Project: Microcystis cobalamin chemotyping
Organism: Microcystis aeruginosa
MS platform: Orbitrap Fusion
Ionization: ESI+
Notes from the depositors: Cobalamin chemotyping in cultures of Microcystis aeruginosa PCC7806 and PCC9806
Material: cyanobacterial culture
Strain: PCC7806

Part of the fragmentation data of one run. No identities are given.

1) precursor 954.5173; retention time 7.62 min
82.8970 3
292.8902 2
349.1845 2
381.1992 2
463.2505 2
481.2624 3
600.2198 2
624.3375 5
676.3564 9
694.3677 3
723.4050 14
741.4155 23
837.4389 8
855.4510 3
936.5025 44
954.5113 100

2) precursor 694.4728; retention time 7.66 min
69.0703 19
83.0859 8
87.0444 14
89.0600 100
121.0647 17
125.1319 7
131.0702 8
133.0646 6
133.0856 86
143.1427 6
147.0804 6
165.0907 17
175.0955 5
177.1115 25
184.0732 6
191.1073 5
209.1165 11
245.1892 5
289.2159 8
307.2250 5
579.5248 5
677.4456 9

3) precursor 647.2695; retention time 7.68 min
86.0968 61
89.0601 40
133.0857 29
150.0403 25
199.0893 31
216.1159 52
227.1386 49
284.1783 71
312.1724 25
393.1411 31
404.1664 16
409.1604 22
461.2065 49
470.2425 15
509.2519 16
510.2631 16
518.2257 37
571.2324 14
575.2462 13
619.2760 100
629.2562 20
647.2668 97

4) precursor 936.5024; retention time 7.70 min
193.0488 1
237.0752 1
281.1011 1
355.0252 1
445.2380 1
463.2528 1
517.2622 1
543.2421 1
562.2773 1
606.3254 2
630.3470 1
640.3585 2
658.3419 5
676.3491 3
705.3903 2
723.4029 15
775.4361 1
801.4113 1
819.4196 3
837.4360 1
918.4938 11
936.5024 100

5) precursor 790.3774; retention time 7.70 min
69.0339 2
95.0855 2
105.0700 100
115.0755 2
119.0491 2
121.0647 31
129.0544 7
147.0648 9
184.0729 52
185.0765 10
186.0772 4
267.1224 13
281.1010 2
307.3592 2
335.1514 2
372.0231 2
387.1785 28
403.2842 2
409.1635 4
410.1637 2
613.1011 2
746.0523 3

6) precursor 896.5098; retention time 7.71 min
86.0968 36
134.0961 45
153.1381 9
181.1331 30
209.1279 63
249.1961 3
258.1482 24
277.1896 4
279.1692 17
294.2171 4
297.1436 23
315.1555 4
334.2121 4
364.2203 4
370.2114 100
382.2328 14
410.2280 14
557.2969 3
575.3085 7
618.3504 3
665.3998 6
683.4117 4

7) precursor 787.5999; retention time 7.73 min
124.9993 2
184.0729 100
185.0765 17
186.0772 5
595.9352 1
787.5945 25

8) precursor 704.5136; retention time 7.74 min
167.0551 16
223.0629 48
285.0085 24
287.0061 15
299.0584 38
300.0613 17
301.0586 23
355.0688 98
356.0696 53
357.0670 96
359.0272 42
360.0281 25
361.0254 52
371.1002 35
372.1010 20
373.0992 39
429.0878 28
430.0887 16
431.0860 48
447.1172 15
559.1750 21
632.2039 100

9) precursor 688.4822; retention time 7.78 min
133.0856 4
167.0550 4
169.1582 100
239.0939 7
241.0914 6
301.0583 5
355.0691 5
356.0700 5
357.0671 13
358.0674 6
359.0266 7
359.0662 6
360.0277 9
361.0251 24
362.0252 10
363.0233 11
430.0882 5
431.0860 21
432.0858 12
433.0839 18
503.3055 4
688.4851 6

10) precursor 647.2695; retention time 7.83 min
86.0968 30
150.0402 20
159.0758 7
199.0896 15
199.1440 7
216.1161 35
227.1383 31
284.1784 46
312.1739 14
328.1318 7
393.1429 23
404.1667 17
461.2066 40
486.1443 10
509.2531 12
510.2593 10
518.2296 16
571.2326 7
601.2639 12
619.2750 96
629.2595 10
647.2693 100

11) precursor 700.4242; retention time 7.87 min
105.0699 55
121.0647 59
131.0699 12
131.0854 8
133.0856 100
147.0802 15
149.0958 7
165.0902 11
177.1116 41
223.0628 8
225.1271 8
251.1425 7
269.1528 41
285.0086 8
299.0608 13
313.1792 8
341.3041 10
355.0685 41
359.0261 8
371.1013 17
683.3973 28
700.4227 35

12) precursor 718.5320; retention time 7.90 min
57.0341 8
59.0498 100
69.0704 5
71.0861 5
81.0703 10
83.0859 8
85.1015 4
95.0858 16
97.1014 5
103.0755 18
109.1010 6
115.0753 9
117.0910 51
123.1169 5
135.1169 4
161.1165 7
175.1319 16
239.2365 7
265.2510 6
308.2975 6
577.5178 84
603.5323 22

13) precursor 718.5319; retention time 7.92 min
57.0341 7
57.0705 5
59.0498 100
69.0704 4
71.0861 5
81.0702 6
83.0858 6
95.0858 9
97.1014 5
99.0804 4
103.0755 17
109.1012 7
117.0910 62
135.1163 7
161.1168 10
175.1327 20
233.1740 6
239.2358 5
265.2517 7
308.2937 5
577.5169 71
603.5315 20

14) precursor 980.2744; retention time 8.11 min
73.0474 14
81.0701 5
91.0578 33
149.0442 13
167.0551 42
221.0835 13
225.0424 33
239.0943 67
281.0495 10
285.0100 18
295.1021 6
299.0609 100
344.9748 9
355.0685 63
359.0274 76
415.0360 25
418.9939 11
429.0880 39
475.0024 4
503.1051 13
790.8838 8
804.9364 7

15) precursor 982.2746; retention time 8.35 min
91.0577 36
149.0446 17
167.0552 47
225.0418 33
239.0940 69
282.1803 24
299.0607 100
300.0625 34
301.0587 29
355.0684 55
356.0686 25
357.0664 25
359.0278 48
360.0257 26
361.0259 23
367.2325 17
381.2121 16
429.0880 25
430.0872 17
431.0852 17
466.2654 28
774.4450 19

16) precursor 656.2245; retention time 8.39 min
67.0548 12
81.0701 6
91.0577 10
95.0858 14
101.0598 16
109.1013 37
155.1062 11
167.0552 5
173.1174 27
223.0628 8
239.2365 7
355.0698 27
371.1032 7
383.2418 84
467.3726 100
